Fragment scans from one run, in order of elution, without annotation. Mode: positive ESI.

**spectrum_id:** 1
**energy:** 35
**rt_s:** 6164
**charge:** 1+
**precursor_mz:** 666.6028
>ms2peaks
335.3871 / 4
598.0210 / 3
621.6425 / 5
625.6336 / 4
648.8083 / 100
649.7243 / 17
$$$$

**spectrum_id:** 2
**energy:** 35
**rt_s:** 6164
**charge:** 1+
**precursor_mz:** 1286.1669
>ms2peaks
625.5427 / 61
823.9211 / 100
847.3102 / 99
955.1287 / 83
1008.1897 / 40
1033.0918 / 49
1055.4357 / 36
1109.6217 / 58
1114.0964 / 37
1176.0188 / 51
1182.7114 / 66
1267.7023 / 89
1268.3341 / 83
1269.2463 / 60
$$$$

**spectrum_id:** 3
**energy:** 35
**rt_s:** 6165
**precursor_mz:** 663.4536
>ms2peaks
495.4320 / 7
551.4549 / 32
607.3070 / 100
645.6277 / 5
$$$$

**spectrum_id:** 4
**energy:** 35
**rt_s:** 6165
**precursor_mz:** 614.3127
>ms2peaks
351.0585 / 12
415.1420 / 10
495.5992 / 12
509.5377 / 13
539.4462 / 11
550.1476 / 15
557.5796 / 15
567.6490 / 51
568.7344 / 18
569.5522 / 10
595.0048 / 10
595.6268 / 100
596.5106 / 57
597.3292 / 12
$$$$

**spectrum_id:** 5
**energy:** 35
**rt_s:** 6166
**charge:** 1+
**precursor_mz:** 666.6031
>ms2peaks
415.1405 / 3
579.2826 / 5
594.9748 / 3
611.4156 / 7
623.6399 / 3
625.4036 / 8
637.5958 / 5
639.2869 / 4
648.6763 / 100
649.6696 / 40
$$$$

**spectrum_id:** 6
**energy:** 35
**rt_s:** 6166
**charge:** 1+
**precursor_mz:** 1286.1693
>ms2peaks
547.4740 / 20
677.6794 / 29
712.4623 / 31
822.9626 / 65
830.5528 / 72
841.9647 / 24
1031.7151 / 21
1053.9131 / 35
1069.7866 / 47
1216.5726 / 100
1228.1992 / 44
1237.5660 / 29
1267.5603 / 13
1269.8326 / 25
$$$$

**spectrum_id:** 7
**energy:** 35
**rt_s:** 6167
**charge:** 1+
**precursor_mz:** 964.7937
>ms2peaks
601.5491 / 16
625.4487 / 11
643.0860 / 10
665.6365 / 10
667.9327 / 10
734.8486 / 10
741.2808 / 9
854.7044 / 12
906.8209 / 15
918.6067 / 33
933.4775 / 13
946.7402 / 100
947.9766 / 38
949.5540 / 18
$$$$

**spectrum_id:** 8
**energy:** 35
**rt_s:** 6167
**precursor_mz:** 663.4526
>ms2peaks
495.4040 / 8
551.3305 / 61
606.8740 / 28
607.4872 / 100
644.6409 / 5
645.5728 / 4
$$$$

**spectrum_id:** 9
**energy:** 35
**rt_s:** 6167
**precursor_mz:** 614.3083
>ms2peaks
483.3735 / 10
509.5744 / 10
541.5130 / 11
550.2368 / 8
553.3483 / 10
555.4731 / 10
557.4968 / 9
567.5410 / 53
568.4939 / 16
570.0555 / 8
582.1707 / 17
595.5025 / 100
596.4641 / 44
597.4044 / 20
$$$$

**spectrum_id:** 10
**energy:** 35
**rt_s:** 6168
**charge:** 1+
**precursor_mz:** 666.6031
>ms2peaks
311.3030 / 9
389.4747 / 4
509.8392 / 7
609.2026 / 5
611.5403 / 7
621.7162 / 6
625.4285 / 11
630.6872 / 6
631.8447 / 5
643.1935 / 7
648.7546 / 100
649.6478 / 53
650.5136 / 5
663.7586 / 6
$$$$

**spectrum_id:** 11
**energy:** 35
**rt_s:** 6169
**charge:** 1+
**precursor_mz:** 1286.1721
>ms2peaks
614.9821 / 29
703.7962 / 81
705.3097 / 29
844.1138 / 70
900.1028 / 29
954.1256 / 68
1054.2615 / 67
1066.9048 / 55
1087.7363 / 68
1088.4691 / 61
1226.1284 / 100
1263.3214 / 35
1266.5452 / 29
1268.6978 / 89
$$$$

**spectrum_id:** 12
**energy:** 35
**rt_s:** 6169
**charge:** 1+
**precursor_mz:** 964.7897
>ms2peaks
502.9177 / 27
625.7795 / 100
643.2228 / 24
645.3708 / 41
723.6371 / 24
763.3033 / 26
787.5566 / 40
904.9585 / 23
918.7258 / 30
926.4526 / 27
929.6527 / 74
946.0517 / 38
947.0717 / 66
948.0449 / 43
$$$$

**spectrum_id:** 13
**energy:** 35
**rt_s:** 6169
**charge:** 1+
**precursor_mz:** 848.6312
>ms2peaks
441.3674 / 6
503.3569 / 5
529.3884 / 5
591.4128 / 10
635.2825 / 100
767.4807 / 6
787.4908 / 5
789.7365 / 6
801.6841 / 6
802.5969 / 8
803.7755 / 6
829.6234 / 14
830.7628 / 10
831.4931 / 29
$$$$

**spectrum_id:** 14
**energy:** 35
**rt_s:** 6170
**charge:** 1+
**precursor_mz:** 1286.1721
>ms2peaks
607.6824 / 21
681.0648 / 23
839.5564 / 30
919.6091 / 46
1081.8008 / 42
1091.9004 / 37
1107.8712 / 23
1164.0729 / 37
1200.4624 / 17
1208.7811 / 100
1213.7258 / 21
1227.3492 / 49
1242.7338 / 29
1272.5317 / 28
$$$$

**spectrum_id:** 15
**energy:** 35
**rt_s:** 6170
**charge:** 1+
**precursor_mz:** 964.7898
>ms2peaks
625.4905 / 33
632.8600 / 17
633.7070 / 20
675.7682 / 16
697.3315 / 26
701.0879 / 17
832.0817 / 39
876.2610 / 15
906.5838 / 34
945.2978 / 41
945.9622 / 100
947.1221 / 58
947.9245 / 17
949.0456 / 16
$$$$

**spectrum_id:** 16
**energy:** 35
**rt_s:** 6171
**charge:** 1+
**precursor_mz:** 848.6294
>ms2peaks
311.2607 / 7
533.3389 / 7
547.5831 / 8
567.6519 / 10
591.4933 / 7
635.3903 / 100
784.8510 / 10
789.9822 / 8
799.3546 / 7
803.5690 / 8
816.6450 / 10
821.3597 / 7
829.8274 / 27
831.0648 / 52
$$$$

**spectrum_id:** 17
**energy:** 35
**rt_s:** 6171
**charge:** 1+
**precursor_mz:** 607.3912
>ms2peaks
495.3358 / 33
551.3762 / 100
561.4644 / 3
588.5532 / 8
589.5063 / 8
$$$$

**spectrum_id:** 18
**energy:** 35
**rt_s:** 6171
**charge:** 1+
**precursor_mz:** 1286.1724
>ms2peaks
495.2322 / 23
607.6263 / 11
978.7466 / 15
992.7869 / 12
1006.8523 / 10
1080.6821 / 12
1102.0410 / 9
1141.9235 / 13
1187.5468 / 19
1199.2955 / 19
1200.4282 / 10
1259.1556 / 12
1270.2543 / 100
1271.2546 / 13
$$$$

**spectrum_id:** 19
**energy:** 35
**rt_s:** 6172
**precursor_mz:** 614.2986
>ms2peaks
307.3166 / 14
335.3901 / 18
353.0814 / 16
415.4885 / 15
550.6033 / 10
557.4208 / 18
564.4551 / 17
567.5928 / 65
568.5065 / 22
569.5596 / 12
578.4908 / 14
595.4762 / 100
596.4925 / 67
597.4284 / 21
$$$$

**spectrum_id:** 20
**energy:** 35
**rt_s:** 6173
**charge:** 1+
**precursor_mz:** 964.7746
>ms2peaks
625.6334 / 88
693.9569 / 29
709.4457 / 42
758.7362 / 28
818.2869 / 28
889.8094 / 30
900.6031 / 34
903.9532 / 55
905.0660 / 32
918.3945 / 33
932.6993 / 33
945.9133 / 78
946.7776 / 100
947.8334 / 59
$$$$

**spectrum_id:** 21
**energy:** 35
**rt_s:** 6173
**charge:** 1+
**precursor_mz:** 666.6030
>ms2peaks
311.3526 / 25
389.3740 / 14
565.4902 / 9
607.8581 / 10
608.5695 / 10
610.1328 / 10
622.6649 / 22
623.6391 / 10
625.8014 / 19
626.4561 / 10
640.5015 / 14
649.8177 / 100
650.8016 / 49
651.7341 / 13
$$$$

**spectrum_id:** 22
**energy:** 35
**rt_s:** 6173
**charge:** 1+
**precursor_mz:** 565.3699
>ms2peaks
237.1117 / 5
253.0775 / 100
254.1985 / 12
281.2829 / 8
295.1958 / 7
311.2053 / 3
312.3163 / 5
313.1211 / 3
546.6418 / 20
547.5290 / 59
548.6194 / 13
$$$$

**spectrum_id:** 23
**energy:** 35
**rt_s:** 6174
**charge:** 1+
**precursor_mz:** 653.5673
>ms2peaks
201.0401 / 3
383.3300 / 17
389.2926 / 4
401.2256 / 6
551.4219 / 4
607.3564 / 100
608.3876 / 17
621.3961 / 3
634.6823 / 26
635.5778 / 24
$$$$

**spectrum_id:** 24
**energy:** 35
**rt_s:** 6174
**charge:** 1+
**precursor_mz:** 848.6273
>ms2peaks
309.1436 / 10
353.2823 / 7
361.3589 / 5
503.3499 / 5
634.7599 / 7
635.4365 / 100
661.8390 / 5
788.9108 / 5
803.0001 / 8
816.7688 / 5
820.5202 / 6
829.6615 / 9
830.8653 / 16
831.6406 / 24
$$$$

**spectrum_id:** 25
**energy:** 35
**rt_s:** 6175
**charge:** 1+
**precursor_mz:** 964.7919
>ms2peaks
431.2665 / 26
471.1691 / 22
620.8735 / 25
625.5539 / 28
626.5040 / 22
633.8091 / 22
683.7870 / 41
701.7204 / 28
709.7194 / 21
917.8244 / 29
945.9829 / 61
946.8876 / 100
947.6191 / 31
949.2958 / 21
$$$$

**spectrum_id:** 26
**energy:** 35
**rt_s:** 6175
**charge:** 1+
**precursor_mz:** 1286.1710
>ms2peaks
501.4872 / 27
656.5223 / 21
720.1444 / 38
839.7727 / 34
1026.9526 / 60
1082.3103 / 69
1082.9739 / 28
1114.4578 / 27
1126.7979 / 28
1226.7092 / 41
1241.0444 / 50
1268.5020 / 100
1269.3866 / 38
1271.4390 / 16
$$$$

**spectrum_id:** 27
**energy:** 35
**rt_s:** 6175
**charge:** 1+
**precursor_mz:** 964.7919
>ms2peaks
431.2360 / 19
442.6573 / 13
449.0698 / 10
626.6245 / 13
683.5991 / 11
737.5710 / 13
739.6553 / 29
745.8842 / 13
790.4097 / 10
893.4810 / 11
929.8209 / 23
947.6023 / 100
948.4985 / 24
950.0996 / 40
$$$$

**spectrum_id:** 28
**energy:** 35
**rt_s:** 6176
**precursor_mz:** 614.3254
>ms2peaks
307.3011 / 15
509.5255 / 9
551.4827 / 9
555.4255 / 11
557.4166 / 13
564.1752 / 15
567.5922 / 45
568.3078 / 31
569.2875 / 25
570.5993 / 11
582.3272 / 11
595.4118 / 100
596.4225 / 46
597.4910 / 13
$$$$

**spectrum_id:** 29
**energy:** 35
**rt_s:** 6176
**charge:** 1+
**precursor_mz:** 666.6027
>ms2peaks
409.4373 / 17
457.2590 / 16
466.4499 / 15
527.4340 / 20
612.3434 / 18
623.6728 / 37
624.4068 / 19
625.3486 / 18
626.7185 / 24
627.4145 / 15
632.5369 / 25
649.7919 / 100
650.8265 / 31
651.5489 / 16
$$$$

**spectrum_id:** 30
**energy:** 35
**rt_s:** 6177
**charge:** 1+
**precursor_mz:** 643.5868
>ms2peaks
301.1219 / 12
389.4319 / 14
415.3091 / 30
500.3671 / 12
579.3268 / 11
583.1318 / 12
585.7087 / 17
596.6303 / 43
597.4398 / 18
599.0311 / 13
607.8105 / 24
624.6059 / 39
625.4630 / 100
626.5762 / 21
$$$$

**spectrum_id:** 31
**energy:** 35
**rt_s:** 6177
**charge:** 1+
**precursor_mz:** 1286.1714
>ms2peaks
784.0496 / 45
865.6534 / 40
892.8145 / 77
952.6978 / 56
1006.2140 / 33
1019.5377 / 58
1139.3975 / 36
1154.9590 / 100
1175.4470 / 35
1190.2411 / 77
1211.2500 / 45
1212.5188 / 37
1244.1322 / 42
1250.8171 / 54
$$$$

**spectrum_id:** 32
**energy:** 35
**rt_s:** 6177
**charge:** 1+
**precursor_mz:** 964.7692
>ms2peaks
633.9935 / 28
642.9698 / 25
686.1667 / 26
709.6547 / 33
795.5756 / 29
889.6987 / 25
896.8619 / 29
900.7474 / 28
919.0995 / 27
928.1111 / 33
943.5879 / 38
945.8807 / 84
946.9780 / 100
947.6945 / 40
$$$$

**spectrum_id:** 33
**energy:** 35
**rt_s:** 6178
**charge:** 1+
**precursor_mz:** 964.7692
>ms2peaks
341.4233 / 31
431.1690 / 61
583.7690 / 22
653.5289 / 23
683.2900 / 45
711.8389 / 31
739.6562 / 64
868.4615 / 27
905.8821 / 30
907.7556 / 27
946.9153 / 100
947.6495 / 85
948.3252 / 33
949.5724 / 82
$$$$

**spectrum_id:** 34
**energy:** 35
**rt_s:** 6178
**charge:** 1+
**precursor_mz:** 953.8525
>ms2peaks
431.1835 / 7
432.2194 / 3
671.7454 / 4
698.8044 / 4
701.1538 / 3
702.6144 / 8
893.9246 / 3
895.8730 / 5
936.0781 / 16
936.9007 / 100
938.0236 / 31
$$$$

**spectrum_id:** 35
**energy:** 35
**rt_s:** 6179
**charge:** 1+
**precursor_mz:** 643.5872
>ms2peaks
327.3526 / 12
389.4182 / 19
392.1524 / 10
415.3710 / 17
543.6889 / 13
569.1756 / 10
583.4963 / 19
585.6818 / 18
593.4248 / 11
596.7582 / 40
597.6061 / 25
624.6400 / 43
625.4713 / 100
626.5439 / 28
$$$$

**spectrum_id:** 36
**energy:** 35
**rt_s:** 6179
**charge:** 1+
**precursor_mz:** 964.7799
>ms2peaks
626.1057 / 28
633.5435 / 25
642.9601 / 36
683.6050 / 25
695.5824 / 38
805.6977 / 23
879.1307 / 27
883.0019 / 22
900.8318 / 26
904.6774 / 28
919.0519 / 43
927.9944 / 22
946.0743 / 100
946.9988 / 69
$$$$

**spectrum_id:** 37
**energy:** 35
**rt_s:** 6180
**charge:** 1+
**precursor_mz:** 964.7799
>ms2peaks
341.3766 / 32
431.1516 / 39
683.5612 / 29
691.8685 / 48
737.6925 / 62
739.4376 / 45
755.7095 / 35
764.7695 / 28
851.8392 / 34
947.0859 / 71
947.9958 / 80
948.9120 / 40
949.8252 / 100
964.7720 / 91
$$$$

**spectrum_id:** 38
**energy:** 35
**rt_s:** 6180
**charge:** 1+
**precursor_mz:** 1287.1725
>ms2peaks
676.7009 / 32
866.0575 / 22
879.9893 / 28
895.0352 / 32
934.7693 / 37
936.7518 / 39
965.9187 / 31
1107.0784 / 36
1139.3676 / 34
1223.7269 / 26
1226.7922 / 53
1229.2084 / 21
1268.6265 / 100
1272.2546 / 20
$$$$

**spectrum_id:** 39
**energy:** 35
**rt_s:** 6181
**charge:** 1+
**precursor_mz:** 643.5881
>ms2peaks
282.3217 / 16
283.2059 / 9
312.3817 / 10
415.3438 / 34
561.6530 / 9
585.6055 / 17
596.7277 / 42
597.5756 / 19
607.0366 / 8
611.3237 / 9
614.6482 / 9
624.4531 / 39
625.4937 / 100
626.5981 / 15
$$$$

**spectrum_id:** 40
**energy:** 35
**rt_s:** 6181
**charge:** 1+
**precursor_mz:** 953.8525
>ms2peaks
431.1356 / 5
432.1491 / 4
655.6500 / 6
698.4579 / 11
702.4821 / 6
865.6634 / 3
893.5884 / 4
907.1271 / 6
935.2702 / 7
936.2844 / 29
936.9980 / 100
937.9268 / 31
$$$$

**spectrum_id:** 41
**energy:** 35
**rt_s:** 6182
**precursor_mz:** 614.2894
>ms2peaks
307.3723 / 40
337.3091 / 15
371.2439 / 19
372.2957 / 25
539.5615 / 15
550.4777 / 12
553.5435 / 14
557.3765 / 18
563.7487 / 11
567.6991 / 90
568.5082 / 37
582.1452 / 13
595.4971 / 100
596.5184 / 87
$$$$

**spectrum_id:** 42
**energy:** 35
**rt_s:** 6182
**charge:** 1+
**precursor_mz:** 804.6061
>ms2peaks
309.1906 / 15
482.3454 / 11
547.5064 / 15
548.5932 / 9
591.3547 / 100
691.6702 / 12
729.4395 / 9
745.6366 / 18
747.5351 / 90
748.5532 / 34
757.4653 / 16
759.8568 / 20
785.9104 / 42
787.2990 / 45
$$$$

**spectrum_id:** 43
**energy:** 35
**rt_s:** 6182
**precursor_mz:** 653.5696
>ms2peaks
201.0077 / 5
355.3906 / 5
383.3354 / 19
389.2850 / 4
401.3370 / 9
443.4968 / 5
551.3369 / 4
589.4212 / 3
603.5207 / 5
607.3891 / 100
608.4949 / 20
621.3986 / 5
634.6557 / 34
635.5866 / 37
$$$$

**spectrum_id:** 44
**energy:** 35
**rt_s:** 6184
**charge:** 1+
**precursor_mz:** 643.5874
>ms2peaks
391.4454 / 13
415.2479 / 15
416.3571 / 16
455.7628 / 11
511.5889 / 12
583.7578 / 12
586.6378 / 18
598.2952 / 27
600.5033 / 11
601.7736 / 15
615.5795 / 10
625.6719 / 100
626.6351 / 64
627.6266 / 47
$$$$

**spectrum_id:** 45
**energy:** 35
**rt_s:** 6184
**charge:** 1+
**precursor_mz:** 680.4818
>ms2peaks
262.0413 / 14
423.0400 / 17
427.3101 / 14
453.1236 / 16
465.3782 / 12
490.7540 / 15
505.1626 / 13
568.3964 / 15
577.3678 / 25
622.2068 / 34
623.4466 / 14
624.4819 / 33
661.8130 / 91
662.8498 / 100
$$$$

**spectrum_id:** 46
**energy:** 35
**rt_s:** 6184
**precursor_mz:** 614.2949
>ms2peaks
277.3071 / 22
307.3558 / 19
525.4744 / 15
553.3036 / 16
554.8218 / 22
555.5600 / 15
567.5678 / 57
568.4849 / 62
571.4393 / 13
581.5003 / 13
582.3629 / 18
595.5558 / 100
596.4398 / 56
597.4357 / 16
$$$$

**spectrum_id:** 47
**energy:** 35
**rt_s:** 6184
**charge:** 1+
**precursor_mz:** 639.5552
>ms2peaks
253.1445 / 9
311.2614 / 8
369.3071 / 14
371.2884 / 16
387.3923 / 10
389.2269 / 37
407.2286 / 10
552.7824 / 8
589.4275 / 9
593.2394 / 10
607.3610 / 100
608.3652 / 26
620.8303 / 49
621.5004 / 55
$$$$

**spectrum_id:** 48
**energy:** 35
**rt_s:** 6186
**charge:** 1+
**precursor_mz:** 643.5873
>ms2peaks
282.8453 / 17
390.3373 / 17
459.1241 / 14
497.5226 / 12
501.4115 / 12
583.6699 / 14
585.7188 / 13
598.0739 / 15
601.1805 / 18
608.6223 / 14
616.5549 / 14
625.5512 / 57
626.5997 / 100
627.5392 / 69
$$$$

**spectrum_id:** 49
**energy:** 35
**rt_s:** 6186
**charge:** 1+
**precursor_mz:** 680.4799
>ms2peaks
505.2908 / 14
550.8377 / 12
567.2979 / 12
605.4525 / 12
620.6661 / 14
621.7744 / 11
622.4382 / 13
623.4124 / 21
624.4489 / 27
634.8766 / 10
652.0809 / 22
661.6456 / 51
662.4901 / 100
676.3098 / 11
$$$$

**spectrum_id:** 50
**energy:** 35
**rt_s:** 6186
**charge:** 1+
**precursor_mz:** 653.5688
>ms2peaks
201.0419 / 6
355.3725 / 6
369.3964 / 6
383.2258 / 27
398.3586 / 7
401.3985 / 11
406.9946 / 6
551.3372 / 9
599.6494 / 6
607.3822 / 100
608.3888 / 26
621.3336 / 8
634.6509 / 32
635.5552 / 50
$$$$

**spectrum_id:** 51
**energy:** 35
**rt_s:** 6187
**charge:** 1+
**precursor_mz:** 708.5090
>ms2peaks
379.2634 / 18
419.5127 / 25
467.3420 / 26
569.5380 / 23
577.5104 / 16
649.3311 / 30
651.4396 / 16
658.7357 / 25
661.3411 / 30
663.7117 / 41
689.5909 / 74
690.7970 / 100
691.5540 / 17
693.1693 / 16
$$$$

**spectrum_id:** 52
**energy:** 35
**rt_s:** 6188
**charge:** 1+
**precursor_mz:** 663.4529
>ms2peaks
495.4328 / 5
497.8502 / 4
551.4279 / 42
607.3118 / 100
644.5618 / 4
645.5666 / 3
$$$$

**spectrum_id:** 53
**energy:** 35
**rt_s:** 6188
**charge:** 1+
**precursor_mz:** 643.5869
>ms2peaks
327.3883 / 28
335.3274 / 22
389.7066 / 17
417.4200 / 18
421.3594 / 18
459.3086 / 22
576.6473 / 20
585.6042 / 31
594.8711 / 31
601.5609 / 24
613.1274 / 15
625.7024 / 84
626.5815 / 100
627.4904 / 70
$$$$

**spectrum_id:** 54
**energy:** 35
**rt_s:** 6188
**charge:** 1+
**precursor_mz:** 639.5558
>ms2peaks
283.1790 / 8
369.2622 / 14
371.3685 / 10
387.1086 / 15
389.2408 / 39
406.4135 / 9
407.1370 / 17
551.4603 / 10
589.3719 / 13
593.5818 / 15
607.3230 / 100
608.3192 / 30
620.6605 / 33
621.4791 / 86
$$$$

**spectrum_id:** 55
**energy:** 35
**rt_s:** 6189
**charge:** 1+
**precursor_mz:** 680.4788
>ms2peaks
376.3682 / 14
493.8798 / 26
495.4020 / 17
515.7682 / 14
544.7040 / 25
577.7512 / 13
601.2257 / 13
605.5013 / 14
619.8425 / 17
624.4976 / 63
626.3663 / 17
661.8220 / 73
662.6370 / 100
663.6366 / 21
$$$$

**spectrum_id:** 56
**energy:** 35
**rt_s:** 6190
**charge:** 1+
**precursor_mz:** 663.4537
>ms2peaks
551.3395 / 49
606.8522 / 10
607.5242 / 100
644.8320 / 6
$$$$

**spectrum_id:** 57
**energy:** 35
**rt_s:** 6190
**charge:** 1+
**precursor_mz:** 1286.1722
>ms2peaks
475.8600 / 21
683.9352 / 48
901.0330 / 22
1008.7053 / 19
1009.6572 / 25
1013.7770 / 45
1033.3865 / 30
1160.4045 / 28
1193.6593 / 41
1215.4985 / 19
1226.2683 / 30
1241.3884 / 100
1242.2725 / 29
1268.0983 / 40
$$$$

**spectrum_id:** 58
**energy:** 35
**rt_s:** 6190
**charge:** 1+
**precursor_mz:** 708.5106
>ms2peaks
461.5219 / 26
493.9295 / 41
509.7722 / 28
609.6161 / 27
647.6411 / 43
648.8464 / 29
649.7095 / 95
661.5698 / 28
663.6618 / 27
667.7612 / 24
684.7938 / 24
689.9250 / 72
690.6836 / 100
691.7191 / 24
$$$$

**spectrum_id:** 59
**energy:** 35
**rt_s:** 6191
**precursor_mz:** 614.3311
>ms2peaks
277.1587 / 18
295.3346 / 12
371.1553 / 13
424.2619 / 12
525.4904 / 11
553.3682 / 12
555.5211 / 13
557.4086 / 13
564.4556 / 17
567.7271 / 62
568.6017 / 17
595.5541 / 100
596.4438 / 44
597.4103 / 12
$$$$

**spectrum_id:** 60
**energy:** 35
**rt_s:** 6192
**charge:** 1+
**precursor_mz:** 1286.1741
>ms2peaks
490.3531 / 39
801.3108 / 84
857.6799 / 53
957.5446 / 39
1036.2422 / 43
1070.0238 / 51
1122.3777 / 45
1149.3512 / 52
1205.1018 / 48
1232.4955 / 40
1240.1335 / 97
1245.2566 / 100
1267.4020 / 67
1268.1042 / 44
$$$$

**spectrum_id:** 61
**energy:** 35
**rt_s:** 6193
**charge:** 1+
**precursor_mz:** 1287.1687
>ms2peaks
433.2773 / 47
495.3447 / 70
813.3629 / 33
903.6478 / 68
916.2039 / 35
1003.0350 / 57
1005.9901 / 100
1034.0044 / 55
1145.3007 / 64
1185.2041 / 57
1187.6532 / 43
1228.0900 / 89
1242.3945 / 37
1243.2046 / 72
$$$$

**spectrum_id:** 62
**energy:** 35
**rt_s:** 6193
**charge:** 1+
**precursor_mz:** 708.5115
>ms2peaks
308.2561 / 14
378.3866 / 19
521.5884 / 12
565.5429 / 19
607.0889 / 17
631.6495 / 14
645.4843 / 14
646.3250 / 17
648.5107 / 18
652.5159 / 28
689.9058 / 100
690.8994 / 70
692.0175 / 13
703.3246 / 11
$$$$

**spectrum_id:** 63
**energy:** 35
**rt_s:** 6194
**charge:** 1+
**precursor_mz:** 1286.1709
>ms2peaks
745.9897 / 25
859.6917 / 18
875.2289 / 19
941.5194 / 20
950.3615 / 21
974.0020 / 19
975.6278 / 26
997.2079 / 28
1001.8204 / 58
1204.0931 / 18
1241.0441 / 100
1243.5093 / 78
1268.1271 / 58
1278.9895 / 22
$$$$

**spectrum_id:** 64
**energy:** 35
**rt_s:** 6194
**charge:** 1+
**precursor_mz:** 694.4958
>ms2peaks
311.3053 / 13
415.9495 / 14
430.9922 / 17
495.4374 / 23
526.6194 / 17
577.7629 / 13
633.6536 / 12
635.6656 / 12
636.5131 / 22
648.4001 / 20
657.9776 / 20
663.5754 / 14
675.7109 / 100
676.6518 / 53
$$$$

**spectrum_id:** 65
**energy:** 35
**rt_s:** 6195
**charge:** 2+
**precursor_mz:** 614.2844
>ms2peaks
277.3021 / 18
283.2317 / 12
307.2252 / 15
371.3961 / 12
483.2115 / 11
509.5724 / 15
526.4365 / 13
553.4112 / 20
557.5146 / 12
567.6373 / 57
568.5046 / 30
569.6340 / 18
595.5754 / 100
596.4194 / 52
$$$$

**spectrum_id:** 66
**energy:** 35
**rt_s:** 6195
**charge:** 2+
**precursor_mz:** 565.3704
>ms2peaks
237.1987 / 7
253.1779 / 100
254.1884 / 13
281.3483 / 8
295.2102 / 5
309.3359 / 6
313.1909 / 4
393.2948 / 5
504.3844 / 4
506.4855 / 4
519.5769 / 6
546.5704 / 20
547.5355 / 61
548.5803 / 15
$$$$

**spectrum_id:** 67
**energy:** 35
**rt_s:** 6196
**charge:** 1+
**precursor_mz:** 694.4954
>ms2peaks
403.8364 / 15
411.2991 / 17
495.2994 / 15
505.4996 / 14
539.5681 / 20
563.4698 / 26
578.6005 / 16
590.6748 / 20
607.5807 / 16
636.0297 / 49
652.6445 / 19
675.6883 / 100
676.5658 / 70
678.0616 / 19
$$$$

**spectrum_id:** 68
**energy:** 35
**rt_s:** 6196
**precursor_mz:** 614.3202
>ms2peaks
277.2942 / 36
372.2231 / 18
441.4167 / 20
525.3842 / 38
553.5414 / 21
555.4647 / 19
567.5760 / 92
568.6537 / 35
569.5851 / 27
578.0627 / 22
581.4835 / 38
595.4934 / 100
596.3835 / 73
597.4175 / 25
$$$$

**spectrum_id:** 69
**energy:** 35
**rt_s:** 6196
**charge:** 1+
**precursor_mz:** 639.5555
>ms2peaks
369.0944 / 11
371.0978 / 13
387.2373 / 13
389.3987 / 44
407.2867 / 16
575.6271 / 8
579.4131 / 7
583.4980 / 9
589.4993 / 8
603.5384 / 11
607.3402 / 75
608.4162 / 36
620.5161 / 17
621.3546 / 100
$$$$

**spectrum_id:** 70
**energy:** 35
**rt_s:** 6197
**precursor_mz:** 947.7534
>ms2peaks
437.7211 / 31
555.5217 / 24
595.7052 / 23
633.6929 / 37
707.4269 / 23
799.6535 / 32
859.2559 / 23
865.8392 / 28
887.2091 / 64
887.9355 / 34
897.6544 / 38
900.7195 / 28
928.8748 / 78
929.7515 / 100
$$$$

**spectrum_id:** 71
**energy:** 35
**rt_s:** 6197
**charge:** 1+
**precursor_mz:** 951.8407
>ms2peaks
432.5314 / 4
433.2187 / 4
450.0322 / 4
489.2549 / 5
697.6744 / 4
702.4957 / 9
894.0070 / 5
895.7874 / 6
909.9377 / 6
935.7244 / 16
936.9402 / 100
938.0303 / 24
$$$$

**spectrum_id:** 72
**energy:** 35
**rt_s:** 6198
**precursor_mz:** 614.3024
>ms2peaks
277.2865 / 22
369.4127 / 15
464.5518 / 14
499.4047 / 16
509.6610 / 32
525.5999 / 14
550.8242 / 20
553.3701 / 34
567.5532 / 95
568.8560 / 46
582.1310 / 17
585.7690 / 16
595.5974 / 100
596.5700 / 42
$$$$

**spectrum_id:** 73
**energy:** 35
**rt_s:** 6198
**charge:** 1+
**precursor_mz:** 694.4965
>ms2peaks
227.1556 / 19
407.3240 / 22
470.1336 / 37
481.5354 / 19
492.4764 / 66
513.6698 / 21
547.4390 / 41
549.6436 / 25
633.9039 / 43
648.2780 / 28
649.5099 / 41
659.0358 / 40
675.8673 / 100
677.0112 / 69
$$$$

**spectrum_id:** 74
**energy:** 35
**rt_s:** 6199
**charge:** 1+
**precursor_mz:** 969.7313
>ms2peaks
335.2321 / 3
657.5986 / 58
671.6082 / 100
855.6873 / 4
923.6829 / 4
951.0759 / 7
$$$$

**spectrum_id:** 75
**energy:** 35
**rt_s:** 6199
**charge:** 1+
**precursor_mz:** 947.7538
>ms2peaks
593.4290 / 21
665.8622 / 30
675.4716 / 20
687.2158 / 25
713.8140 / 22
885.7015 / 24
887.2879 / 63
888.0447 / 24
888.9562 / 22
889.7181 / 20
897.7906 / 63
901.6039 / 49
929.0255 / 100
929.8306 / 98
$$$$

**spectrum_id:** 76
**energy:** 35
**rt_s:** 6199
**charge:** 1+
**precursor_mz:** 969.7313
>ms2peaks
335.3187 / 3
657.6002 / 53
658.7105 / 16
671.5932 / 100
672.7225 / 39
855.7891 / 4
951.8105 / 6
$$$$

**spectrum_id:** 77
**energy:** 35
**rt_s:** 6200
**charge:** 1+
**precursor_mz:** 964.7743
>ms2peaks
547.3552 / 24
633.7411 / 23
821.6461 / 24
824.6329 / 23
836.4551 / 23
876.7238 / 35
901.2003 / 24
904.0732 / 39
905.7899 / 26
919.1227 / 22
920.0849 / 27
945.9580 / 68
946.9627 / 100
947.7515 / 62
$$$$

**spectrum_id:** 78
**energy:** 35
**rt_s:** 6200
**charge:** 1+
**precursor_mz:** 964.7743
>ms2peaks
309.2987 / 29
389.3870 / 27
657.5892 / 32
709.9377 / 25
801.8742 / 37
811.5932 / 31
815.6653 / 26
851.3216 / 34
901.3548 / 47
907.9951 / 36
915.5743 / 35
946.6218 / 49
947.4313 / 100
948.0557 / 79
$$$$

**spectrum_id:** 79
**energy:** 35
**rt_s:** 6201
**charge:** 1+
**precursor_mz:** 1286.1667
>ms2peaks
617.9159 / 27
642.6302 / 28
762.1897 / 45
826.6218 / 92
934.0613 / 33
1008.1616 / 66
1024.6118 / 32
1032.7397 / 38
1182.6736 / 79
1203.3684 / 61
1226.5668 / 100
1266.0859 / 48
1271.3711 / 35
1272.1658 / 30
$$$$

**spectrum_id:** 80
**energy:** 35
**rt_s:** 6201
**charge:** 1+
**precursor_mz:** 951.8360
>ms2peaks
431.0919 / 5
589.9759 / 6
603.5724 / 5
648.3384 / 4
697.5183 / 7
849.7741 / 4
890.7411 / 5
891.8327 / 7
892.9683 / 5
908.1044 / 5
932.7813 / 7
933.8012 / 13
935.2852 / 13
935.9576 / 100
$$$$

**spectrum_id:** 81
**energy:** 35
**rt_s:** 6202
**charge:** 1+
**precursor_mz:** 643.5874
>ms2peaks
282.3101 / 19
285.2705 / 13
287.1378 / 13
309.3096 / 15
335.2095 / 16
455.3708 / 16
583.3278 / 16
585.5632 / 31
593.4808 / 21
596.8355 / 44
597.9189 / 20
624.6719 / 40
625.4879 / 100
626.5590 / 41
$$$$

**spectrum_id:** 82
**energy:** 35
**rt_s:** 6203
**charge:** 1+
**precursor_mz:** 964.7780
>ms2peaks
683.7036 / 53
695.2609 / 29
701.3865 / 32
745.8433 / 31
838.9352 / 29
865.5681 / 34
878.5029 / 30
900.8578 / 28
909.3867 / 28
914.7338 / 44
919.1468 / 38
945.4835 / 63
946.3171 / 100
947.1817 / 34
$$$$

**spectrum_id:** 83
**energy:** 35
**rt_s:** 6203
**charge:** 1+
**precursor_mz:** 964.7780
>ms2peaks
455.4883 / 16
626.3875 / 16
653.5162 / 17
683.5578 / 14
727.6929 / 24
737.2136 / 24
747.5999 / 17
765.5795 / 15
790.1281 / 17
907.3326 / 15
946.8214 / 31
947.8414 / 100
948.6706 / 22
949.8934 / 36
$$$$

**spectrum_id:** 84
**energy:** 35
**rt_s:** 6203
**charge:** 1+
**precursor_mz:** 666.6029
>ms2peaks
253.0223 / 14
389.3658 / 14
419.0955 / 23
495.8347 / 15
536.2507 / 20
555.8983 / 22
594.4698 / 24
608.7267 / 15
610.9211 / 19
613.7233 / 15
622.4058 / 48
623.5320 / 34
649.8957 / 100
650.7446 / 100
$$$$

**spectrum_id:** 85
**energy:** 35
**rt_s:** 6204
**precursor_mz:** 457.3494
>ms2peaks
207.0184 / 8
261.1962 / 100
262.2874 / 6
309.1975 / 5
315.2640 / 8
341.1020 / 4
345.3504 / 5
369.1575 / 7
387.2358 / 4
411.4309 / 8
412.7539 / 5
421.4312 / 5
425.3686 / 7
439.3420 / 17
$$$$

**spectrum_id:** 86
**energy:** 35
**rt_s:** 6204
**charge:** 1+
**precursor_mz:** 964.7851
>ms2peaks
643.8110 / 23
665.9355 / 26
699.2612 / 33
711.4315 / 24
716.7542 / 17
723.3086 / 18
844.8388 / 23
897.1252 / 22
904.3235 / 26
904.9579 / 35
910.8956 / 17
929.3937 / 22
946.2876 / 98
947.0497 / 100
$$$$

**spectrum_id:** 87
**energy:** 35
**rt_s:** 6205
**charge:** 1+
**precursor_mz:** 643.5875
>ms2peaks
283.3304 / 15
287.1385 / 16
331.3862 / 25
392.2738 / 20
415.3483 / 22
455.3614 / 20
555.5507 / 16
583.5742 / 28
596.8592 / 17
597.4899 / 31
611.5898 / 24
624.6620 / 65
625.5266 / 100
626.6131 / 19
$$$$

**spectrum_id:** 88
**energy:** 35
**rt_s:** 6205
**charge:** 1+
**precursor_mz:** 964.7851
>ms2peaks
479.4754 / 52
615.6306 / 25
667.6976 / 67
683.5355 / 38
839.1582 / 33
879.8674 / 30
905.7947 / 27
907.6675 / 27
909.9219 / 29
919.9625 / 34
929.0962 / 28
946.8582 / 61
947.9009 / 100
949.9568 / 72
$$$$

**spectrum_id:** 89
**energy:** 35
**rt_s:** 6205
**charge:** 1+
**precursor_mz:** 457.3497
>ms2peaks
207.1304 / 4
261.1043 / 100
262.1728 / 11
309.1126 / 5
315.1083 / 4
345.1848 / 4
383.2939 / 5
399.3209 / 6
401.3662 / 4
411.4133 / 4
438.4669 / 5
439.3894 / 16
$$$$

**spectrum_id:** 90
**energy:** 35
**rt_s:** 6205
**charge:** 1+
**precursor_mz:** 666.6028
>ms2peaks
407.1660 / 13
412.4921 / 14
423.0830 / 13
435.9966 / 10
443.1472 / 12
494.5021 / 11
578.4569 / 11
597.5847 / 20
622.6259 / 14
623.6544 / 41
625.7208 / 20
649.8690 / 15
650.5440 / 100
651.6359 / 11
$$$$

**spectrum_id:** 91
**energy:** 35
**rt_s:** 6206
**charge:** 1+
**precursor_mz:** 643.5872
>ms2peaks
389.4274 / 12
410.0906 / 13
415.2827 / 28
509.6984 / 12
582.7234 / 12
585.5694 / 26
596.6778 / 24
597.5539 / 20
599.5872 / 13
611.3480 / 12
612.3947 / 12
624.7720 / 42
625.6490 / 100
626.5909 / 18
$$$$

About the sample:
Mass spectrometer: LTQ-FT (Thermo Fisher Scientific)
Sample: a blank or control run
Title: LC-MS analysis of parsley
